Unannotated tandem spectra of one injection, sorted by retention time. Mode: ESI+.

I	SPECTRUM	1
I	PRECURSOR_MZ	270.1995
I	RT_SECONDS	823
#m/z,Rel. Int.
225.160,100
168.102,41
226.146,23
167.118,20
207.153,16
140.105,10
112.076,8
98.063,8
123.081,7
224.128,6

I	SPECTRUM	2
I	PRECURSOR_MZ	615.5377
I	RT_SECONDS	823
#m/z,Rel. Int.
240.097,100
557.206,69
167.055,59
166.167,55
357.074,53
173.150,51
271.001,50
475.261,48
191.066,45
266.993,44

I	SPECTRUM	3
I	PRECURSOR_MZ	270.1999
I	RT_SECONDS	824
#m/z,Rel. Int.
225.160,100
226.145,48
168.102,41
167.117,31
140.106,24
207.152,20
169.087,17
150.095,8
122.096,8
112.076,7

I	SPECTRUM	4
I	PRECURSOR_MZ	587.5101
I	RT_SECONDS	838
#m/z,Rel. Int.
585.487,100
217.103,59
251.122,53
585.334,41
179.144,40
284.091,39
451.009,39
264.046,38
531.511,38
128.958,37

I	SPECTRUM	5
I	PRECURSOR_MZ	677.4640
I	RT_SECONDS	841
#m/z,Rel. Int.
435.287,100
495.265,72
619.501,58
551.328,58
231.090,47
659.497,45
437.292,40
590.477,38
153.051,34
591.479,33

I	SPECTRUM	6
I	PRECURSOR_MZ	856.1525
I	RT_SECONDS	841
#m/z,Rel. Int.
355.070,100
357.068,53
356.076,52
373.101,40
358.064,34
360.031,33
301.058,32
431.084,31
299.062,31
371.100,27

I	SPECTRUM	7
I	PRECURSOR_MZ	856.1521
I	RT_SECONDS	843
#m/z,Rel. Int.
357.059,100
355.063,61
358.067,61
299.063,54
360.033,51
356.070,48
853.584,40
287.014,37
359.034,33
372.099,33

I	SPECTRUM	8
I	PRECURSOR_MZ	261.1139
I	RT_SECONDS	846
#m/z,Rel. Int.
244.150,100
123.042,71
201.111,71
150.068,68
175.123,67
96.088,66
181.078,65
186.073,64
121.099,61
124.087,60

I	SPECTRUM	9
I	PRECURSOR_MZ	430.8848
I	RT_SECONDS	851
#m/z,Rel. Int.
158.964,100
226.952,39
429.324,13
429.288,10
160.970,10
227.959,8
161.028,7
289.177,7
156.996,7
251.091,7

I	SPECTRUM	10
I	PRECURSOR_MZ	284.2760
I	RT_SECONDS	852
#m/z,Rel. Int.
225.166,100
139.140,45
151.087,35
226.168,32
147.078,30
266.295,30
272.098,29
208.120,28
240.135,28
112.116,28

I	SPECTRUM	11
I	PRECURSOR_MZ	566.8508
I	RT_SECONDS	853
#m/z,Rel. Int.
226.952,100
158.964,61
310.314,16
282.279,9
299.315,3
227.955,2
362.926,2
327.340,2
281.298,2
283.282,2

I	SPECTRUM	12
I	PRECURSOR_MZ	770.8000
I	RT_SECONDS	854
#m/z,Rel. Int.
226.951,100
362.926,22
430.912,15
158.965,11
294.938,5
227.956,3
498.895,3
566.888,3
699.484,2
363.931,2

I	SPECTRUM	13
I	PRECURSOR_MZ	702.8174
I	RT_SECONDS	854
#m/z,Rel. Int.
226.951,100
158.965,21
362.926,16
430.912,7
227.955,5
294.937,4
699.483,1
669.477,1

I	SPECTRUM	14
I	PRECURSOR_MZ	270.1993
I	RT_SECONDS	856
#m/z,Rel. Int.
225.160,100
168.103,40
167.119,23
207.150,22
140.107,17
226.161,15
126.092,11
98.062,6
179.117,3
169.101,3

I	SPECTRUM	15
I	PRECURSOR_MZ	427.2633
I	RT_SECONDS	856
#m/z,Rel. Int.
298.166,100
382.234,52
409.282,23
381.285,22
336.227,18
299.166,18
383.232,17
195.104,15
270.170,12
167.108,11

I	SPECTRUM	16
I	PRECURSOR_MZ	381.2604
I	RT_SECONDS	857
#m/z,Rel. Int.
291.171,100
336.229,95
234.113,48
126.092,22
279.171,20
206.119,17
337.232,17
112.076,17
292.173,17
225.158,15

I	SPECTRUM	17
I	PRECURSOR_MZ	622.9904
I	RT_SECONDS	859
#m/z,Rel. Int.
540.008,100
558.013,44
477.991,39
475.993,35
393.969,34
415.974,25
541.005,23
455.989,21
413.977,19
331.953,14

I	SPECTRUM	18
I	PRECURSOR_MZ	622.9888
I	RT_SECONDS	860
#m/z,Rel. Int.
540.005,100
477.988,37
558.015,26
475.991,25
413.980,22
455.987,18
393.973,18
415.971,16
351.961,14
289.944,10

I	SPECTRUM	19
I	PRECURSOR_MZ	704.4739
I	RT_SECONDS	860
#m/z,Rel. Int.
563.505,100
564.506,52
239.234,12
247.125,11
313.278,9
685.467,9
565.522,8
163.152,8
274.982,8
348.148,7

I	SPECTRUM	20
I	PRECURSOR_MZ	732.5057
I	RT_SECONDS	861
#m/z,Rel. Int.
591.537,100
592.540,47
593.541,22
590.525,20
589.513,17
353.315,10
169.032,9
109.099,8
235.002,8
322.310,8

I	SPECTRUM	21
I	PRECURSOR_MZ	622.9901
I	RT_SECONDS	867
#m/z,Rel. Int.
540.006,100
477.988,40
558.016,36
393.971,29
475.990,24
455.984,23
415.974,16
413.975,14
541.003,11
331.952,10

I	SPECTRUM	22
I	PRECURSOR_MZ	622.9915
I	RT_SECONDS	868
#m/z,Rel. Int.
540.005,100
477.989,48
558.014,28
393.969,25
455.987,24
475.994,21
541.010,13
331.957,13
415.976,12
413.977,11

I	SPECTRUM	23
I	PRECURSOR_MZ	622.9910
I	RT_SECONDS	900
#m/z,Rel. Int.
540.005,100
477.989,45
558.015,32
475.993,20
393.970,19
455.988,18
331.954,14
541.006,14
415.970,12
413.978,12

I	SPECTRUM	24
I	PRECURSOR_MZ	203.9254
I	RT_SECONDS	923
#m/z,Rel. Int.
185.930,100
167.917,53
149.905,45
120.957,43
150.980,36
186.936,31
102.101,31
168.925,29
166.962,29
134.008,27

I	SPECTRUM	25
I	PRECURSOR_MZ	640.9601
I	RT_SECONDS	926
#m/z,Rel. Int.
602.014,100
602.052,80
321.981,58
310.997,53
585.898,53
510.702,52
586.842,51
290.925,50
477.908,48
540.662,47

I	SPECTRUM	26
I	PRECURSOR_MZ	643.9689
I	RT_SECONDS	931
#m/z,Rel. Int.
602.023,100
350.429,62
430.842,48
520.175,47
227.905,46
616.924,46
478.002,39
517.838,37
540.012,36
398.797,35

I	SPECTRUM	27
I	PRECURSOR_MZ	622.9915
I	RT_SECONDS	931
#m/z,Rel. Int.
540.005,100
477.990,33
558.017,31
475.993,21
455.987,21
393.971,20
413.978,16
415.973,14
541.008,11
331.952,10

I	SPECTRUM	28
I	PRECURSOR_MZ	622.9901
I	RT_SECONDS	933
#m/z,Rel. Int.
540.005,100
477.990,34
558.016,29
475.993,21
455.986,21
393.970,17
413.978,13
415.971,12
541.006,12
331.955,8

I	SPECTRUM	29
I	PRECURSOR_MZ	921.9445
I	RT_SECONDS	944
#m/z,Rel. Int.
622.033,100
623.036,45
305.962,42
543.340,35
305.764,28
428.951,26
857.678,25
286.944,25
727.606,23
759.613,22

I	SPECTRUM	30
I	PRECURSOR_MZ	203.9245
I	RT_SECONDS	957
#m/z,Rel. Int.
167.919,100
185.927,47
201.949,25
186.933,20
184.955,18
149.905,16
168.921,16
177.913,16
161.930,15
148.944,14

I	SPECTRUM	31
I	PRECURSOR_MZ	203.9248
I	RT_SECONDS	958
#m/z,Rel. Int.
167.921,100
185.928,80
177.911,76
186.937,59
166.950,54
149.907,40
150.918,33
201.941,32
172.107,21
160.007,20

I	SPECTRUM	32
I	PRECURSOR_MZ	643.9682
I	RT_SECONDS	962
#m/z,Rel. Int.
602.029,100
637.974,43
509.666,41
469.507,39
564.860,37
339.823,35
294.822,33
640.160,33
452.400,32
488.881,32

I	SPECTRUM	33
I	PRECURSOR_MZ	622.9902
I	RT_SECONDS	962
#m/z,Rel. Int.
540.005,100
477.989,38
558.017,31
455.988,23
393.970,21
475.993,21
413.977,16
415.973,14
541.010,14
331.953,11

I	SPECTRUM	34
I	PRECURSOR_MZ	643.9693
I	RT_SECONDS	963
#m/z,Rel. Int.
602.013,100
602.963,52
622.036,50
227.987,46
524.758,38
316.130,32
373.966,32
555.723,32
469.463,31
608.666,31

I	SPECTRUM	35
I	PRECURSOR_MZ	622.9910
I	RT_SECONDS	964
#m/z,Rel. Int.
540.006,100
477.988,35
558.017,28
475.993,22
393.971,20
455.988,17
541.007,13
415.971,12
413.976,12
331.955,10

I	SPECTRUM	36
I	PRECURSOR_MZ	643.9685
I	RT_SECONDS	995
#m/z,Rel. Int.
602.022,100
562.004,28
617.974,25
125.995,24
581.994,22
622.017,22
640.989,22
519.826,21
493.657,21
465.775,21

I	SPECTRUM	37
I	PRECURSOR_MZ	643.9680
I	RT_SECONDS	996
#m/z,Rel. Int.
602.020,100
268.998,24
584.019,22
601.672,21
462.489,21
235.969,17
408.917,17
517.707,16
575.699,16

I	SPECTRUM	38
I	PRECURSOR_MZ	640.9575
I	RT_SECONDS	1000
#m/z,Rel. Int.
511.817,100
154.079,85
602.019,75
544.034,69
456.005,63
635.969,62
567.409,58
539.995,57
543.044,57
484.902,55

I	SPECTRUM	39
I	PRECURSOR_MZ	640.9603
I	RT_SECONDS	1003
#m/z,Rel. Int.
602.028,100
445.992,28
617.939,23
291.160,23
608.704,22
546.639,22
518.000,21
490.721,20

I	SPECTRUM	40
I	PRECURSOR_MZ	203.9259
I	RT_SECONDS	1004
#m/z,Rel. Int.
168.922,100
185.933,99
184.964,62
148.936,61
186.931,42
100.916,41
167.919,34
177.926,32
149.906,31
171.030,31

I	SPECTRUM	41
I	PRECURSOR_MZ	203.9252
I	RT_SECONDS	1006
#m/z,Rel. Int.
166.947,100
167.917,92
186.936,66
148.934,45
128.952,42
168.926,41
190.148,41
150.910,38
185.930,37
202.179,32

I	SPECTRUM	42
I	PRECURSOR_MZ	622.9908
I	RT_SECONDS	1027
#m/z,Rel. Int.
540.006,100
477.989,36
558.017,35
393.971,22
475.993,20
455.990,19
541.010,15
415.973,15
331.952,13
413.978,12

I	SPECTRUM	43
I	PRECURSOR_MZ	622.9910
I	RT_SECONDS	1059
#m/z,Rel. Int.
540.007,100
477.990,39
558.017,36
393.970,22
475.993,22
455.988,20
415.973,15
413.978,14
541.009,13
331.953,13

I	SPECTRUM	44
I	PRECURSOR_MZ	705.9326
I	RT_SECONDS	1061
#m/z,Rel. Int.
644.010,100
645.022,17
622.026,11
646.003,11
334.140,7
690.041,7
499.754,7
602.024,7
668.715,6
557.761,6

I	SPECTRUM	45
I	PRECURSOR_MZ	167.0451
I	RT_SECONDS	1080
#m/z,Rel. Int.
151.026,100
133.014,56
152.024,18
134.014,17
153.020,15
149.045,9
138.986,7
155.018,6
151.977,5
150.042,5

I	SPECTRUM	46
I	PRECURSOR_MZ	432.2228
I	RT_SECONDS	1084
#m/z,Rel. Int.
137.072,100
182.130,62
249.161,24
221.166,18
387.190,16
126.082,8
125.067,8
356.885,7
166.125,7
250.161,7

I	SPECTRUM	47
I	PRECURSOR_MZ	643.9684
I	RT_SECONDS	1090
#m/z,Rel. Int.
600.469,100
602.019,95
498.369,73
289.125,56
176.038,55
565.804,55
175.036,51
368.975,51
555.429,50
261.987,49

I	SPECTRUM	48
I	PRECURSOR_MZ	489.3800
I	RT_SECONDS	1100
#m/z,Rel. Int.
444.351,100
445.349,24
446.351,23
145.026,10
408.851,9
333.926,8
369.274,8
217.012,8
154.979,8
260.113,7

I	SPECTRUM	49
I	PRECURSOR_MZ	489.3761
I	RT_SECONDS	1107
#m/z,Rel. Int.
444.348,100
445.352,39
446.350,15
447.365,9
209.110,7
426.332,7
165.956,6
119.021,5
263.084,5
222.904,5

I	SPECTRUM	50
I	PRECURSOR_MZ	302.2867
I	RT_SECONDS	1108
#m/z,Rel. Int.
284.284,100
106.087,93
193.098,80
135.927,70
258.279,58
125.061,55
166.054,54
165.097,52
247.135,50
256.114,46

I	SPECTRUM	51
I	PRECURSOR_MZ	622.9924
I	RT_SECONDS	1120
#m/z,Rel. Int.
540.006,100
477.990,37
558.018,35
393.969,26
475.994,23
455.986,21
413.978,19
415.973,19
541.012,13
331.953,12

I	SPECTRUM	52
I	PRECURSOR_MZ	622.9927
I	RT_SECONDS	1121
#m/z,Rel. Int.
540.006,100
477.988,30
558.016,29
475.991,26
393.973,20
455.985,15
331.955,15
413.977,12
415.974,12
541.011,9

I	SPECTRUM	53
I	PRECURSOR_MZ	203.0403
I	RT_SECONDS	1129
#m/z,Rel. Int.
186.050,100
185.041,53
125.005,8
184.033,8
188.049,7
142.077,7
186.117,7
102.078,6
95.979,5
115.962,5

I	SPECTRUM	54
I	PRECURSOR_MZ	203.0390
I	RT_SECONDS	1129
#m/z,Rel. Int.
186.050,100
185.041,76
187.048,27
125.009,24
109.013,18
142.089,12
96.943,10
184.034,9
188.045,8
153.068,7

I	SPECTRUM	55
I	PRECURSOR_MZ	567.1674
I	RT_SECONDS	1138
#m/z,Rel. Int.
282.280,100
310.316,76
477.216,63
173.084,42
305.133,33
327.339,33
565.340,33
521.209,31
114.069,30
564.325,30

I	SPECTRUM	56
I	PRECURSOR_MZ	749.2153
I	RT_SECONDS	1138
#m/z,Rel. Int.
659.256,100
119.010,69
703.260,68
237.113,66
137.060,65
181.096,64
399.203,64
603.534,63
747.384,62
197.085,62

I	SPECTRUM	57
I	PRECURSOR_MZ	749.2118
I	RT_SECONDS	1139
#m/z,Rel. Int.
659.270,100
659.314,62
660.264,54
390.301,53
111.083,48
425.066,45
193.089,44
613.261,39
137.058,36
163.052,36

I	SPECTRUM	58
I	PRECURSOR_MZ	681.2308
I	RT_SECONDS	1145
#m/z,Rel. Int.
591.277,100
592.286,40
677.519,24
635.261,24
173.082,23
589.270,19
379.174,18
545.266,16
611.273,14
317.252,12

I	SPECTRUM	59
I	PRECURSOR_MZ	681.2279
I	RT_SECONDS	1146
#m/z,Rel. Int.
591.274,100
173.092,35
636.268,35
592.273,34
545.283,30
679.510,29
635.271,26
679.456,25
349.127,23
351.216,23

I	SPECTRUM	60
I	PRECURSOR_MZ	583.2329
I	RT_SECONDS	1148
#m/z,Rel. Int.
537.270,100
310.314,51
174.048,50
580.580,48
581.413,48
167.114,43
135.119,42
440.934,40
179.073,39
144.061,37

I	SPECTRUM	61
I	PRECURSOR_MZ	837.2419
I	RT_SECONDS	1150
#m/z,Rel. Int.
748.315,100
295.147,99
337.150,94
747.298,85
669.532,76
197.079,73
115.075,69
255.116,69
351.182,69
517.329,68

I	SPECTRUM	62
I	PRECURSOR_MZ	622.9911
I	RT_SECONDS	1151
#m/z,Rel. Int.
540.006,100
477.991,45
558.018,31
393.968,23
475.993,20
413.978,19
455.987,14
415.974,14
331.956,14
541.007,13

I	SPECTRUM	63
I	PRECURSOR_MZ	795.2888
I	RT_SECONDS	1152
#m/z,Rel. Int.
705.352,100
173.079,48
706.342,47
793.483,47
750.339,43
275.082,36
565.252,33
165.057,33
123.041,33
111.045,31

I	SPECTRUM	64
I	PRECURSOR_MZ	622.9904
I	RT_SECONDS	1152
#m/z,Rel. Int.
540.005,100
477.990,39
558.017,33
475.995,25
455.984,23
393.972,21
331.955,21
415.974,19
413.973,17
289.944,12

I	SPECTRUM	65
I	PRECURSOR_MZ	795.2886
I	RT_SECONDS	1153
#m/z,Rel. Int.
221.070,100
207.096,80
323.142,51
268.995,50
212.086,49
705.349,49
103.125,45
657.344,44
482.337,43
135.083,41

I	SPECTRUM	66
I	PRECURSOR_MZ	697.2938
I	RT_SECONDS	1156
#m/z,Rel. Int.
335.236,100
556.165,97
321.237,92
407.249,91
115.083,86
499.253,81
695.271,81
195.059,78
349.181,77
174.095,76

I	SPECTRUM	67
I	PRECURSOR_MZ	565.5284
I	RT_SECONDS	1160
#m/z,Rel. Int.
310.313,100
282.280,85
327.343,25
311.317,20
300.310,15
309.331,10
283.282,10
518.372,9
299.307,9
252.174,9

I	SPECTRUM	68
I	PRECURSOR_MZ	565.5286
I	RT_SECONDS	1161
#m/z,Rel. Int.
310.310,100
282.281,86
281.294,16
328.347,15
327.335,14
299.299,11
311.312,11
377.158,11
477.204,11
283.190,10

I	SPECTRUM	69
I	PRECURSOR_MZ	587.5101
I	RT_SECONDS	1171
#m/z,Rel. Int.
251.128,100
558.015,89
443.238,71
97.105,62
473.270,61
525.266,58
566.482,57
585.489,57
226.017,56
222.861,54

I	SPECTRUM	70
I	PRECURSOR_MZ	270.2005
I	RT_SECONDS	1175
#m/z,Rel. Int.
225.162,100
140.106,36
226.148,25
168.102,23
167.116,22
207.153,19
169.088,15
231.129,12
127.114,10
196.138,10

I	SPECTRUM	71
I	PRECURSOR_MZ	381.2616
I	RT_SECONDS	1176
#m/z,Rel. Int.
291.170,100
336.229,78
234.119,58
236.125,58
279.169,55
180.101,51
292.171,42
263.135,40
337.230,39
379.215,38

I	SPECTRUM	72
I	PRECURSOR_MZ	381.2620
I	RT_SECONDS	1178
#m/z,Rel. Int.
291.171,100
336.223,75
234.112,75
379.222,25
180.099,25
179.073,23
206.117,23
337.221,22
166.088,20
225.164,19

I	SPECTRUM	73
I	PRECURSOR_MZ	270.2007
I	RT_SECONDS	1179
#m/z,Rel. Int.
225.158,100
168.102,37
226.158,30
207.150,24
140.108,22
167.116,12
126.093,10
98.062,8
208.158,7
150.088,6

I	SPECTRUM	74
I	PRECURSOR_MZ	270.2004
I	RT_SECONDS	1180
#m/z,Rel. Int.
225.161,100
140.108,39
207.149,30
168.103,30
167.121,24
98.062,17
226.141,15
112.076,9
169.085,8
126.093,8

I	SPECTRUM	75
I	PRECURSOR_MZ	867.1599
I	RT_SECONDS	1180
#m/z,Rel. Int.
554.008,100
555.004,21
642.055,11
147.100,11
865.465,10
309.159,10
103.081,8
598.026,7
462.047,7
339.158,7

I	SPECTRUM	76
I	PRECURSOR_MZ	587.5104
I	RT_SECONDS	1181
#m/z,Rel. Int.
558.011,100
195.103,74
211.095,73
253.108,59
191.044,54
499.379,53
322.307,51
308.924,49
530.489,48
247.203,48

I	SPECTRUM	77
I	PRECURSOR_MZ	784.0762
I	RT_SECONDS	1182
#m/z,Rel. Int.
229.107,100
286.162,61
169.085,60
554.014,40
213.122,34
197.082,32
293.137,31
277.063,29
221.065,29
251.127,27

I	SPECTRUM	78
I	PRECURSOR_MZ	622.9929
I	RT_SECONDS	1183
#m/z,Rel. Int.
540.004,100
477.991,38
558.016,30
393.969,26
475.993,25
455.992,24
413.979,17
331.954,15
541.010,14
415.970,11

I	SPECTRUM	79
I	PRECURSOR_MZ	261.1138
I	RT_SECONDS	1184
#m/z,Rel. Int.
167.075,100
220.119,74
191.057,53
162.970,52
158.091,50
227.054,48
160.111,46
155.105,45
222.114,41
154.059,40

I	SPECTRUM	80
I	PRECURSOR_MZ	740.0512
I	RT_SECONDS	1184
#m/z,Rel. Int.
242.138,100
202.086,64
237.114,34
123.044,31
185.085,30
737.486,28
232.088,27
141.052,25
95.087,21
140.074,20

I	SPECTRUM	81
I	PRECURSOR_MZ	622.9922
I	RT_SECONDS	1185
#m/z,Rel. Int.
540.006,100
558.018,48
477.988,47
475.997,35
393.972,31
455.990,25
331.956,21
541.013,17
415.972,15
413.976,13

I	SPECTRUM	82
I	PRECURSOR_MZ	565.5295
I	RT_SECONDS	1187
#m/z,Rel. Int.
282.280,100
310.310,95
281.296,24
299.307,21
283.281,16
311.319,14
309.329,14
327.339,11
300.302,4
360.327,4

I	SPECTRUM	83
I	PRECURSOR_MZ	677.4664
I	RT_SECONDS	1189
#m/z,Rel. Int.
435.281,100
590.472,88
131.008,54
663.482,52
339.340,50
256.111,50
621.340,47
377.252,46
335.200,45
385.185,45

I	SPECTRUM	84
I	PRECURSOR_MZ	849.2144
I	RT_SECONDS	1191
#m/z,Rel. Int.
355.070,100
371.104,50
356.069,45
359.028,38
299.062,32
357.068,29
372.104,28
445.113,17
297.081,16
285.011,16

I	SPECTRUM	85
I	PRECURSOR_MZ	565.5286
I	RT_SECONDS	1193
#m/z,Rel. Int.
282.280,100
310.311,91
299.306,16
311.314,16
281.294,16
283.284,12
309.324,11
327.336,9
300.310,6
328.341,5

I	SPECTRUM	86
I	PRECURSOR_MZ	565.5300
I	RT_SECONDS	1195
#m/z,Rel. Int.
310.310,100
282.279,96
299.305,23
311.314,23
281.295,19
327.339,18
309.326,17
283.284,15
328.339,4
284.286,3

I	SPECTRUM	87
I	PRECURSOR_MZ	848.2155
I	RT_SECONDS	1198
#m/z,Rel. Int.
355.069,100
371.102,33
359.026,33
299.064,31
429.088,27
285.009,24
360.027,21
356.073,20
223.063,20
167.056,16

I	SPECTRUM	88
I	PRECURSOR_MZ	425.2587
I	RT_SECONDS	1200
#m/z,Rel. Int.
298.166,100
131.009,90
195.125,71
382.227,64
378.240,63
163.074,62
171.015,59
141.009,52
333.239,51
165.055,48

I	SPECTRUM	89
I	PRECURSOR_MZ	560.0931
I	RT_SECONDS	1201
#m/z,Rel. Int.
251.032,100
226.044,99
358.075,93
356.065,86
137.056,75
275.160,75
357.063,75
219.132,73
224.067,72
557.495,69

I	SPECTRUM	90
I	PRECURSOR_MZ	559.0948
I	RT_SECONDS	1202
#m/z,Rel. Int.
226.948,100
223.061,90
517.289,75
181.088,74
358.070,68
409.220,65
557.505,64
267.124,61
213.113,59
216.930,59

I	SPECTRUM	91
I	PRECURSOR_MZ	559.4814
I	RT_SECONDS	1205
#m/z,Rel. Int.
158.964,100
226.953,99
239.085,48
218.913,39
376.329,35
216.924,35
557.510,32
447.303,31
121.058,30
300.130,29

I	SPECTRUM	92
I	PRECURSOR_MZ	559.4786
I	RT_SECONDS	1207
#m/z,Rel. Int.
158.968,100
216.922,80
226.950,77
218.923,63
377.244,31
423.133,30
148.934,30
557.350,29
162.048,29
181.085,29

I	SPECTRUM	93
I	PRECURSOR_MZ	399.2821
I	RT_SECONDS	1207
#m/z,Rel. Int.
132.994,100
291.174,85
123.046,82
208.045,75
194.119,73
146.998,69
336.234,69
296.283,68
211.133,67
329.198,65

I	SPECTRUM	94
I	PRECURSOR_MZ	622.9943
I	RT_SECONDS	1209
#m/z,Rel. Int.
540.005,100
216.923,34
477.991,32
226.950,32
331.951,28
393.969,26
558.016,24
455.989,24
158.965,23
413.978,20

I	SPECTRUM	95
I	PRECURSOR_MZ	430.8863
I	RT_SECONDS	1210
#m/z,Rel. Int.
158.964,100
226.951,39
429.317,24
428.308,19
429.274,12
159.970,12
176.064,9
257.037,9
275.039,7
410.318,7

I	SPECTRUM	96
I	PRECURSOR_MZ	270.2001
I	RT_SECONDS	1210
#m/z,Rel. Int.
225.160,100
168.103,30
126.092,20
207.149,20
167.117,19
140.107,15
226.146,15
169.104,12
179.117,12
170.122,8

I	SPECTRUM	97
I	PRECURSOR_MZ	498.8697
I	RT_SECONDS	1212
#m/z,Rel. Int.
158.966,100
226.952,64
451.260,15
251.039,8
182.189,8
367.217,7
164.129,6
114.070,6
176.037,6
102.123,6

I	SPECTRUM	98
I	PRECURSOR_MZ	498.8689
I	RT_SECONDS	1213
#m/z,Rel. Int.
158.963,100
226.950,96
101.074,11
497.327,8
159.970,8
451.266,6
111.079,5
251.035,5
165.098,5
191.067,5

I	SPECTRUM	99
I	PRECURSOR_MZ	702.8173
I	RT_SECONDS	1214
#m/z,Rel. Int.
226.953,100
158.964,15
362.926,14
430.914,7
377.244,5
294.939,5
700.499,3
227.955,3
177.094,3
298.965,2

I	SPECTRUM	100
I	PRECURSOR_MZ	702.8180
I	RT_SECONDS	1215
#m/z,Rel. Int.
226.952,100
158.964,25
362.925,15
430.910,5
227.954,5
294.935,3
228.959,3
699.483,3
251.037,2
352.893,2

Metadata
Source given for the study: Colostethus panamansis
Instrument: maXis
This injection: setting: dorsal skin; medium: R2A broth; extract: ethyl acetate
Project: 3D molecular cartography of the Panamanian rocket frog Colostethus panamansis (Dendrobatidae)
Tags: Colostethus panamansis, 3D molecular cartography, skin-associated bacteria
